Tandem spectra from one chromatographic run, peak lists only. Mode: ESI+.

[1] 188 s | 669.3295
{59.062, 8} {181.025, 10} {219.177, 15} {283.108, 22} {309.208, 75} {310.215, 88} {311.217, 88} {313.122, 12} {323.224, 42} {324.229, 105} {325.228, 87} {327.221, 20} {328.229, 53} {329.230, 127} {342.239, 33} {343.244, 16} {355.260, 15} {363.275, 15} {369.181, 76} {383.207, 15} {384.249, 38} {384.942, 8} {385.257, 17} {385.275, 10} {557.206, 65} {592.193, 13} {609.192, 19} {609.503, 161} {611.279, 19} {613.269, 226} {637.408, 26} {667.385, 20} {669.334, 1000}

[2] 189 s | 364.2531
{203.051, 21} {253.255, 24} {255.261, 30} {323.225, 1000} {329.295, 204} {341.236, 328} {347.306, 129} {359.243, 35}

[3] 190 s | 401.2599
{159.114, 75} {311.293, 53} {312.301, 1000} {323.226, 608} {341.089, 330} {341.112, 275} {341.239, 165} {364.860, 57} {384.361, 234} {401.261, 686}

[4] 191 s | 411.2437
{104.992, 32} {133.062, 30} {323.222, 23} {329.241, 923} {333.299, 30} {351.306, 1000} {393.279, 26} {411.244, 582}

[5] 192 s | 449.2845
{104.993, 72} {315.227, 63} {323.226, 67} {341.236, 38} {367.281, 1000} {389.262, 250} {389.300, 41} {449.286, 322}

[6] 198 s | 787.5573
{184.074, 128} {185.074, 29} {309.210, 141} {327.220, 52} {383.249, 63} {401.258, 72} {443.266, 737} {443.312, 29} {461.278, 17} {481.310, 48} {484.242, 25} {503.194, 95} {617.303, 16} {635.489, 47} {653.503, 169} {667.512, 87} {673.548, 22} {695.512, 86} {705.463, 135} {727.366, 58} {727.451, 90} {727.538, 308} {728.103, 17} {728.929, 17} {769.560, 37} {784.880, 24} {787.559, 1000}

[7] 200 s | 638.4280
{59.063, 159} {165.030, 123} {241.063, 50} {297.123, 100} {298.128, 80} {337.025, 107} {338.027, 57} {353.187, 346} {354.192, 422} {393.087, 129} {394.091, 114} {470.121, 42} {525.215, 86} {526.184, 156} {526.220, 199} {581.241, 63} {581.277, 151} {582.246, 349} {582.283, 1000} {621.314, 41} {621.377, 36} {636.253, 51} {636.323, 35} {638.429, 627}

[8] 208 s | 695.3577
{59.062, 100} {637.343, 40} {693.144, 9} {695.361, 1000}

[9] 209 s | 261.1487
{98.975, 1000} {99.979, 285} {140.001, 260} {141.006, 451} {146.100, 116} {159.036, 304} {160.000, 91} {160.036, 259} {219.089, 36}

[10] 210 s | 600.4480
{88.076, 13} {88.111, 13} {133.064, 42} {177.089, 496} {415.232, 49} {453.361, 12} {541.322, 30} {600.445, 1000}

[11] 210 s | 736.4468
{83.087, 13} {100.112, 208} {184.075, 13} {353.183, 16} {525.212, 20} {581.280, 109} {607.325, 21} {637.339, 627} {736.445, 1000}

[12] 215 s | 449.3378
{59.062, 1000} {149.021, 42} {277.222, 36} {349.230, 41} {375.332, 32} {389.247, 32} {389.300, 64} {389.339, 32} {393.080, 32} {417.323, 44} {431.369, 34} {431.391, 90}

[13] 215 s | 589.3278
{59.062, 218} {426.335, 11} {442.317, 12} {529.228, 16} {529.320, 27} {531.286, 13} {557.414, 10} {572.388, 10} {589.325, 1000}

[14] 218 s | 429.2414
{59.064, 34} {88.112, 22} {88.121, 7} {110.107, 8} {128.952, 16} {165.089, 14} {184.072, 10} {310.287, 13} {326.960, 26} {361.308, 7} {362.314, 66} {369.119, 21} {371.159, 14} {380.324, 30} {394.339, 28} {412.347, 15} {429.238, 1000}

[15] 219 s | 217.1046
{54.988, 30} {55.055, 22} {98.975, 244} {111.042, 32} {143.087, 36} {157.017, 132} {158.029, 38} {175.020, 27} {175.031, 27} {217.104, 1000}

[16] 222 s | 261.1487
{98.975, 1000} {99.008, 67} {99.978, 247} {116.986, 24} {140.002, 339} {140.960, 27} {141.004, 263} {158.995, 102} {159.031, 28} {159.039, 116} {159.996, 76} {160.035, 232} {178.052, 30} {201.058, 122} {201.093, 64}

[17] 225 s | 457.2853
{59.061, 16} {173.037, 35} {285.162, 137} {289.101, 115} {323.225, 584} {337.240, 519} {341.237, 197} {345.161, 226} {355.250, 215} {393.315, 32} {397.260, 159} {397.295, 143} {397.324, 53} {399.267, 42} {401.224, 476} {415.279, 151} {457.284, 1000}

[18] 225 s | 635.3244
{163.111, 34} {215.142, 12} {219.174, 53} {223.050, 22} {241.196, 23} {271.204, 14} {279.115, 27} {297.123, 7} {305.033, 8} {335.176, 14} {361.097, 29} {411.078, 24} {417.158, 16} {456.272, 6} {467.139, 102} {523.200, 150} {523.223, 14} {575.321, 6} {579.262, 237} {579.303, 7} {617.473, 7} {635.325, 1000}

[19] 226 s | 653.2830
{262.985, 7} {273.034, 7} {329.097, 24} {353.000, 18} {369.180, 7} {385.157, 10} {409.064, 26} {413.267, 9} {467.159, 6} {485.093, 13} {524.203, 7} {541.155, 136} {580.269, 18} {597.221, 303} {597.302, 20} {636.328, 101} {653.281, 1000}

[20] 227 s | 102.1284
{57.074, 24} {58.067, 47} {58.075, 11} {60.047, 504} {60.083, 385} {60.891, 10} {61.069, 11} {72.082, 15} {74.097, 18} {84.084, 11} {102.129, 1000}

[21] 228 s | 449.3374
{59.062, 1000} {149.022, 130} {184.072, 31} {347.293, 21} {361.307, 29} {375.325, 59} {389.333, 60} {413.371, 31} {431.381, 38} {449.337, 929}

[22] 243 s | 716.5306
{133.063, 23} {177.090, 243} {184.071, 9} {326.338, 5} {503.282, 45} {516.787, 5} {698.539, 14} {699.404, 6} {714.100, 6} {714.146, 6} {714.191, 10} {716.528, 1000}

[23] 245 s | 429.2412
{59.064, 7} {88.114, 6} {165.092, 11} {245.224, 6} {411.358, 28} {429.239, 1000}

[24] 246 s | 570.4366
{133.064, 60} {177.090, 729} {371.207, 128} {413.267, 26} {553.433, 15} {570.434, 1000}

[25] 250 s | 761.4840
{179.106, 52} {184.073, 42} {219.174, 953} {632.340, 19} {688.397, 26} {743.539, 117} {744.460, 88} {761.483, 1000}

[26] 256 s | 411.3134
{100.114, 20} {324.318, 73} {351.256, 1000} {369.271, 256} {379.320, 26} {393.370, 27}

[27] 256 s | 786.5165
{59.063, 104} {184.072, 81} {219.174, 31} {601.516, 23} {699.393, 10} {727.157, 10} {768.551, 160} {786.516, 1000}

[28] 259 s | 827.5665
{100.112, 44} {184.072, 72} {185.076, 17} {187.084, 7} {413.267, 10} {655.304, 7} {677.445, 11} {765.713, 6} {768.301, 6} {768.483, 8} {791.547, 6} {791.568, 6} {809.586, 106} {809.620, 7} {810.437, 8} {824.941, 8} {827.573, 1000}

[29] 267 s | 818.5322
{184.072, 60} {635.462, 130} {747.450, 11} {759.456, 236} {800.580, 47} {815.899, 6} {818.529, 1000}

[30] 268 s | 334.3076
{130.885, 64} {232.964, 57} {274.125, 31} {299.185, 32} {334.309, 1000}

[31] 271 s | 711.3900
{59.063, 79} {447.170, 8} {528.472, 11} {612.432, 8} {652.430, 22} {652.465, 6} {653.334, 49} {693.148, 7} {693.430, 6} {709.094, 6} {711.388, 1000}

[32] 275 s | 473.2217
{147.020, 117} {147.116, 43} {165.030, 47} {210.991, 33} {229.002, 42} {305.033, 45} {361.096, 94} {361.192, 49} {417.159, 1000} {417.254, 24} {473.221, 456}

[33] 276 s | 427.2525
{88.113, 23} {111.048, 7} {119.021, 9} {147.118, 8} {164.984, 131} {176.982, 6} {179.001, 241} {180.979, 48} {185.116, 20} {192.981, 6} {194.995, 52} {196.972, 15} {197.010, 9} {210.988, 15} {213.008, 19} {219.032, 6} {247.063, 144} {261.080, 40} {263.060, 21} {265.072, 31} {307.197, 7} {317.177, 11} {329.142, 22} {340.358, 8} {344.983, 8} {347.169, 12} {367.319, 16} {395.345, 17} {409.411, 13} {427.250, 1000}

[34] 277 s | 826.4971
{184.073, 247} {185.076, 57} {186.078, 22} {608.334, 32} {637.477, 73} {806.566, 20} {807.583, 26} {808.576, 1000} {826.496, 534}

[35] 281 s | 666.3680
{335.176, 26} {433.153, 27} {453.122, 30} {509.183, 158} {565.247, 95} {621.310, 994} {666.367, 1000}

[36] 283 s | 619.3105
{335.174, 196} {431.137, 1000} {507.172, 482} {509.183, 483} {525.899, 737} {601.504, 788}

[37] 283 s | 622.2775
{57.073, 28} {147.117, 39} {159.080, 39} {213.163, 33} {214.166, 27} {215.143, 97} {216.146, 80} {223.051, 238} {224.055, 150} {241.062, 43} {242.198, 30} {243.174, 35} {244.177, 34} {244.997, 53} {271.206, 173} {272.209, 219} {279.114, 265} {280.118, 227} {297.125, 41} {298.128, 36} {321.028, 43} {335.177, 209} {336.181, 272} {377.091, 47} {378.094, 38} {397.060, 76} {398.063, 79} {433.154, 140} {434.158, 247} {453.123, 202} {454.126, 782} {509.185, 500} {510.188, 1000} {565.248, 153} {566.251, 897} {620.311, 56}

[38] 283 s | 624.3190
{215.143, 8} {216.146, 9} {223.051, 27} {224.055, 26} {225.057, 12} {244.996, 5} {271.205, 11} {272.208, 19} {273.212, 12} {274.214, 7} {279.115, 17} {280.117, 25} {281.121, 17} {282.124, 7} {335.176, 9} {336.180, 19} {337.183, 17} {338.185, 11} {398.061, 6} {399.067, 8} {433.151, 8} {434.156, 15} {435.159, 18} {436.163, 13} {453.120, 8} {454.126, 22} {455.130, 34} {456.131, 29} {509.183, 5} {510.187, 32} {511.192, 84} {512.194, 146} {567.251, 39} {568.256, 125} {622.309, 26} {624.319, 1000}

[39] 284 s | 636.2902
{207.048, 118} {223.059, 305} {247.003, 86} {284.115, 46} {299.133, 189} {380.090, 106} {509.191, 185} {621.310, 1000} {624.314, 136}

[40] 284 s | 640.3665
{223.051, 29} {224.055, 22} {272.209, 26} {279.114, 27} {280.118, 31} {335.177, 25} {336.181, 42} {337.184, 32} {454.127, 45} {455.129, 57} {509.186, 22} {510.189, 151} {511.193, 278} {566.251, 64} {567.255, 259} {622.315, 47} {623.317, 1000}

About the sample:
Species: Ovis aries
Study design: Pregnant sheep were exposed to three doses of bisphenol A (BPA) during gestation, and plasma lipid profiles were compared with untreated controls. The aim is to test whether gestational BPA exposure alters circulating free fatty acids and causes dyslipidemia.
Dose: low
Material: plasma
Treatment: gestational BPA
Data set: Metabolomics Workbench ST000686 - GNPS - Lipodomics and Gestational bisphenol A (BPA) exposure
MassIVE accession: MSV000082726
